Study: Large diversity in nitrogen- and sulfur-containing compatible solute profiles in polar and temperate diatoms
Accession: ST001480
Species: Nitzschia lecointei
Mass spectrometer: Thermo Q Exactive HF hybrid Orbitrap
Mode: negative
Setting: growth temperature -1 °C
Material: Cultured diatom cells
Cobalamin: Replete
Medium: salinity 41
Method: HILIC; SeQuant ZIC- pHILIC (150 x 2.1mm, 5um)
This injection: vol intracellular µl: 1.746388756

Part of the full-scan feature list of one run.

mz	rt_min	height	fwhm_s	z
216.089	11.48	9.3e4	9	-
119.024	11.48	8.7e4	7	-
116.934	11.50	1.2e5	4	-
60.974	11.50	1.2e5	7	-
164.035	11.50	1.2e5	21	-
283.638	11.50	9.7e4	15	-
446.152	11.53	2.0e5	4	-
107.037	11.53	1.4e5	7	-
226.049	11.54	7.0e5	13	-
237.002	11.54	3.8e5	10	-
241.072	11.54	2.3e5	9	-
206.163	11.54	1.6e5	14	-
292.072	11.54	1.5e5	10	-
152.995	11.56	6.3e5	11	-
428.110	11.56	4.2e5	6	-
74.024	11.56	3.8e5	12	-
125.000	11.56	2.7e5	10	-
61.011	11.56	1.9e5	8	-
149.046	11.56	1.8e5	20	-
164.071	11.56	1.7e5	8	-
61.017	11.57	4.6e5	9	-
181.027	11.57	4.5e5	10	-
60.957	11.57	3.2e5	55	-
96.969	11.57	2.9e5	17	-
90.009	11.57	2.2e5	5	-
116.024	11.57	1.6e5	20	-
513.199	11.57	1.6e5	9	-
60.967	11.58	5.8e5	9	-
192.988	11.58	3.2e5	12	-
111.055	11.58	2.9e5	6	-
61.005	11.58	2.3e5	12	-
97.040	11.58	2.2e5	6	-
177.078	11.58	2.1e5	12	-
113.023	11.58	2.0e5	51	-
167.011	11.58	1.8e5	11	-
146.072	11.58	1.8e5	8	-
125.035	11.58	1.7e5	4	-
96.056	11.58	1.5e5	12	-
187.062	11.58	1.4e5	12	-
173.082	11.58	1.2e5	8	-
